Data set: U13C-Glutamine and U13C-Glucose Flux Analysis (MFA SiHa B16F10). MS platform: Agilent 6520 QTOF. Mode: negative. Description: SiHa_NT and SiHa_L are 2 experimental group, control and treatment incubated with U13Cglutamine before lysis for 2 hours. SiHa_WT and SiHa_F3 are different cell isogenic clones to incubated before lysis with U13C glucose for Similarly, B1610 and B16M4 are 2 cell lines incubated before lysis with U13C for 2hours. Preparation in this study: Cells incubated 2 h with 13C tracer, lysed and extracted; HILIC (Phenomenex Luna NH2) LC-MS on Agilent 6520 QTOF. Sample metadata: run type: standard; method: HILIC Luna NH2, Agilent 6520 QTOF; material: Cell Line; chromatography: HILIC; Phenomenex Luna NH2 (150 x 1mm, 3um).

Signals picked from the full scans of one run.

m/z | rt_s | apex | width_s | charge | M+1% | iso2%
686.384 | 1635 | 8.0e2 | 4 | - | - | -
192.910 | 1635 | 7.6e2 | 9 | - | - | -
617.356 | 1636 | 1.7e3 | 36 | - | - | -
349.074 | 1636 | 1.5e3 | 10 | - | - | -
195.026 | 1636 | 1.4e3 | 9 | - | - | -
793.400 | 1636 | 9.4e2 | 15 | - | - | -
168.965 | 1636 | 9.3e2 | 17 | - | - | -
593.339 | 1636 | 9.2e2 | 26 | - | - | -
507.298 | 1636 | 8.7e2 | 27 | - | - | -
819.423 | 1636 | 8.3e2 | 29 | 1 | 75 | -
716.386 | 1636 | 7.3e2 | 22 | - | - | -
520.326 | 1636 | 7.3e2 | 8 | - | - | -
430.973 | 1637 | 1.7e3 | 15 | - | - | -
228.207 | 1637 | 1.6e3 | 19 | - | - | -
261.128 | 1637 | 1.6e3 | 46 | - | - | -
349.025 | 1637 | 1.5e3 | 22 | - | - | -
444.973 | 1637 | 1.2e3 | 26 | - | - | -
239.061 | 1637 | 9.5e2 | 16 | - | - | -
492.317 | 1637 | 9.3e2 | 6 | - | - | -
320.161 | 1637 | 8.6e2 | 38 | - | - | -
347.209 | 1638 | 1.5e3 | 37 | - | - | -
645.360 | 1638 | 1.4e3 | 34 | - | - | -
783.424 | 1638 | 7.6e2 | 12 | - | - | -
146.028 | 1639 | 1.8e3 | 130 | - | - | -
609.355 | 1639 | 1.4e3 | 37 | - | - | -
460.301 | 1639 | 1.4e3 | 45 | - | - | -
318.149 | 1639 | 1.3e3 | 86 | - | - | -
493.314 | 1639 | 1.2e3 | 55 | - | - | -
196.995 | 1639 | 1.1e3 | 77 | - | - | -
349.194 | 1639 | 9.3e2 | 6 | - | - | -
457.295 | 1639 | 8.2e2 | 8 | - | - | -
641.358 | 1639 | 8.0e2 | 11 | - | - | -
553.332 | 1639 | 8.0e2 | 7 | - | - | -
702.385 | 1639 | 7.9e2 | 14 | - | - | -
629.354 | 1639 | 7.8e2 | 18 | - | - | -
819.411 | 1639 | 7.5e2 | 11 | - | - | -
404.232 | 1640 | 1.7e3 | 75 | - | - | -
619.342 | 1640 | 8.7e2 | 15 | - | - | -
538.328 | 1640 | 7.4e2 | 26 | - | - | -
450.289 | 1641 | 1.5e3 | 16 | - | - | -
295.160 | 1641 | 1.1e3 | 19 | - | - | -
420.241 | 1641 | 9.3e2 | 24 | - | - | -
278.152 | 1641 | 9.2e2 | 5 | - | - | -
691.972 | 1641 | 7.2e2 | 9 | - | - | -
494.969 | 1642 | 1.6e3 | 20 | - | - | -
418.252 | 1642 | 1.2e3 | 46 | - | - | -
592.334 | 1642 | 1.1e3 | 14 | - | - | -
257.925 | 1642 | 1.1e3 | 20 | - | - | -
152.931 | 1642 | 9.6e2 | 105 | - | - | -
242.220 | 1642 | 9.2e2 | 15 | - | - | -
414.250 | 1642 | 8.4e2 | 18 | - | - | -
509.305 | 1642 | 8.2e2 | 28 | - | - | -
637.375 | 1642 | 7.3e2 | 12 | - | - | -
417.269 | 1643 | 1.0e3 | 21 | - | - | -
551.350 | 1643 | 9.6e2 | 9 | - | - | -
277.126 | 1643 | 8.2e2 | 18 | - | - | -
544.966 | 1643 | 7.8e2 | 17 | - | - | -
581.364 | 1644 | 1.7e3 | 51 | - | - | -
477.291 | 1644 | 1.2e3 | 21 | - | - | -
175.955 | 1644 | 9.4e2 | 11 | - | - | -
223.026 | 1644 | 8.7e2 | 10 | - | - | -
480.973 | 1644 | 8.5e2 | 26 | - | - | -
516.322 | 1644 | 7.4e2 | 15 | - | - | -
295.155 | 1645 | 1.3e3 | 19 | - | - | -
469.289 | 1645 | 7.5e2 | 11 | - | - | -
657.354 | 1645 | 7.2e2 | 11 | - | - | -
956.970 | 1646 | 1.2e3 | 8 | - | - | -
285.252 | 1646 | 7.4e2 | 7 | - | - | -
297.152 | 1647 | 1.6e3 | 17 | - | - | -
228.203 | 1647 | 1.5e3 | 11 | - | - | -
467.143 | 1648 | 1.4e3 | 5 | - | - | -
339.183 | 1648 | 9.3e2 | 20 | - | - | -
487.275 | 1648 | 8.3e2 | 7 | - | - | -
320.165 | 1648 | 7.4e2 | 25 | - | - | -
450.282 | 1649 | 1.2e3 | 10 | - | - | -
281.247 | 1649 | 1.1e3 | 22 | - | - | -
491.296 | 1649 | 1.0e3 | 12 | - | - | -
365.219 | 1649 | 8.7e2 | 40 | - | - | -
256.235 | 1649 | 7.5e2 | 22 | - | - | -
233.044 | 1650 | 1.5e3 | 16 | - | - | -
120.037 | 1650 | 9.9e2 | 35 | - | - | -
691.975 | 1650 | 7.6e2 | 39 | - | - | -
423.048 | 1650 | 7.6e2 | 7 | - | - | -
517.317 | 1650 | 7.6e2 | 4 | - | - | -
176.928 | 1651 | 1.1e3 | 17 | - | - | -
277.121 | 1651 | 9.8e2 | 42 | - | - | -
527.325 | 1651 | 8.8e2 | 6 | - | - | -
177.039 | 1652 | 1.6e3 | 52 | - | - | -
392.239 | 1653 | 9.0e2 | 34 | - | - | -
621.346 | 1653 | 7.6e2 | 5 | - | - | -
347.097 | 1654 | 1.4e3 | 17 | - | - | -
293.176 | 1654 | 1.3e3 | 33 | - | - | -
462.282 | 1654 | 1.1e3 | 6 | - | - | -
377.196 | 1654 | 8.4e2 | 28 | - | - | -
463.283 | 1655 | 1.3e3 | 39 | - | - | -
518.098 | 1655 | 7.2e2 | 6 | - | - | -
489.288 | 1656 | 9.8e2 | 6 | - | - | -
291.101 | 1656 | 9.1e2 | 15 | - | - | -
592.328 | 1656 | 7.9e2 | 7 | - | - | -
469.289 | 1656 | 7.8e2 | 7 | - | - | -
236.171 | 1657 | 1.1e3 | 6 | - | - | -
414.255 | 1657 | 7.9e2 | 6 | - | - | -
445.143 | 1658 | 1.0e3 | 8 | - | - | -
287.913 | 1658 | 7.6e2 | 34 | - | - | -
261.125 | 1659 | 1.1e3 | 13 | - | - | -
247.043 | 1659 | 1.0e3 | 16 | - | - | -
414.249 | 1659 | 9.5e2 | 17 | - | - | -
212.078 | 1659 | 7.7e2 | 54 | - | - | -
272.883 | 1660 | 1.7e3 | 54 | - | - | -
223.028 | 1660 | 9.5e2 | 29 | - | - | -
61.989 | 1661 | 9.9e2 | 20 | - | - | -
284.268 | 1661 | 9.0e2 | 20 | - | - | -
150.935 | 1662 | 1.2e3 | 21 | - | - | -
353.860 | 1662 | 1.1e3 | 24 | - | - | -
347.213 | 1662 | 9.7e2 | 16 | - | - | -
462.289 | 1662 | 9.0e2 | 12 | - | - | -
477.284 | 1662 | 7.9e2 | 17 | - | - | -
349.088 | 1662 | 7.3e2 | 11 | - | - | -
476.315 | 1663 | 9.5e2 | 5 | - | - | -
202.054 | 1664 | 9.5e2 | 43 | - | - | -
430.252 | 1664 | 7.6e2 | 28 | - | - | -
563.197 | 1664 | 7.5e2 | 18 | - | - | -
521.112 | 1665 | 1.6e3 | 13 | 1 | 42 | -
517.108 | 1665 | 1.5e3 | 8 | - | - | -
120.038 | 1665 | 1.4e3 | 124 | - | - | -
521.309 | 1665 | 7.2e2 | 24 | - | - | -
603.066 | 1666 | 1.7e3 | 22 | 1 | 47 | -
361.116 | 1666 | 1.2e3 | 22 | - | - | -
195.906 | 1666 | 1.1e3 | 7 | - | - | -
593.126 | 1666 | 7.4e2 | 17 | - | - | -
285.046 | 1667 | 1.6e3 | 7 | - | - | -
361.189 | 1667 | 1.4e3 | 58 | - | - | -
155.060 | 1667 | 1.1e3 | 38 | - | - | -
546.113 | 1667 | 1.1e3 | 21 | - | - | -
330.987 | 1667 | 1.1e3 | 9 | - | - | -
265.293 | 1667 | 1.0e3 | 12 | - | - | -
465.369 | 1667 | 9.9e2 | 9 | - | - | -
489.298 | 1667 | 9.5e2 | 14 | - | - | -
176.927 | 1668 | 9.6e2 | 18 | - | - | -
257.924 | 1668 | 8.9e2 | 12 | - | - | -
569.093 | 1668 | 8.0e2 | 10 | - | - | -
490.303 | 1668 | 7.5e2 | 8 | - | - | -
177.038 | 1669 | 1.6e3 | 43 | - | - | -
233.047 | 1669 | 1.3e3 | 14 | - | - | -
268.151 | 1669 | 1.0e3 | 9 | - | - | -
202.057 | 1669 | 1.0e3 | 10 | - | - | -
540.140 | 1669 | 7.3e2 | 13 | - | - | -
604.064 | 1669 | 7.2e2 | 8 | - | - | -
434.294 | 1670 | 1.1e3 | 9 | - | - | -
481.167 | 1670 | 1.0e3 | 11 | - | - | -
483.306 | 1670 | 9.8e2 | 13 | - | - | -
494.960 | 1670 | 7.8e2 | 14 | 3 | 72 | -
419.082 | 1672 | 8.7e2 | 23 | - | - | -
428.141 | 1672 | 8.1e2 | 22 | - | - | -
673.373 | 1672 | 7.7e2 | 33 | - | - | -
647.075 | 1673 | 1.0e3 | 8 | - | - | -
591.336 | 1673 | 8.2e2 | 32 | - | - | -
569.101 | 1673 | 7.3e2 | 19 | - | - | -
539.143 | 1674 | 1.4e3 | 54 | - | - | -
442.867 | 1674 | 8.0e2 | 53 | - | - | -
458.828 | 1674 | 7.5e2 | 28 | - | - | -
306.075 | 1675 | 8.2e2 | 25 | - | - | -
450.286 | 1675 | 7.5e2 | 30 | - | - | -
233.044 | 1677 | 1.3e3 | 12 | - | - | -
419.086 | 1677 | 8.7e2 | 35 | - | - | -
377.192 | 1677 | 7.3e2 | 9 | - | - | -
195.909 | 1678 | 9.9e2 | 18 | - | - | -
363.203 | 1678 | 8.0e2 | 22 | - | - | -
263.106 | 1678 | 7.8e2 | 9 | - | - | -
390.306 | 1679 | 9.5e2 | 11 | - | - | -
434.284 | 1679 | 7.6e2 | 16 | - | - | -
277.124 | 1680 | 9.0e2 | 29 | - | - | -
491.296 | 1680 | 8.2e2 | 13 | - | - | -
609.351 | 1680 | 7.3e2 | 23 | - | - | -
195.034 | 1681 | 1.7e3 | 72 | - | - | -
475.297 | 1681 | 1.3e3 | 8 | - | - | -
150.932 | 1681 | 9.8e2 | 10 | - | - | -
410.250 | 1681 | 9.5e2 | 7 | - | - | -
236.174 | 1681 | 9.1e2 | 25 | - | - | -
350.110 | 1681 | 8.7e2 | 35 | - | - | -
195.905 | 1681 | 8.7e2 | 35 | - | - | -
457.290 | 1681 | 8.2e2 | 38 | - | - | -
483.301 | 1681 | 7.6e2 | 51 | - | - | -
297.151 | 1681 | 7.3e2 | 19 | - | - | -
291.100 | 1683 | 9.9e2 | 31 | - | - | -
417.260 | 1683 | 7.3e2 | 18 | - | - | -
353.854 | 1684 | 1.1e3 | 10 | - | - | -
171.138 | 1684 | 1.1e3 | 60 | - | - | -
489.293 | 1684 | 1.0e3 | 18 | - | - | -
459.298 | 1685 | 1.0e3 | 9 | - | - | -
176.896 | 1685 | 9.3e2 | 14 | - | - | -
366.885 | 1686 | 1.5e3 | 36 | - | - | -
279.159 | 1686 | 1.1e3 | 10 | - | - | -
325.023 | 1686 | 1.0e3 | 9 | - | - | -
393.154 | 1686 | 9.1e2 | 32 | - | - | -
347.208 | 1686 | 9.1e2 | 27 | - | - | -
277.118 | 1686 | 8.3e2 | 20 | - | - | -
417.269 | 1686 | 8.2e2 | 16 | - | - | -
364.889 | 1687 | 1.7e3 | 129 | - | - | -
233.045 | 1687 | 1.5e3 | 13 | - | - | -
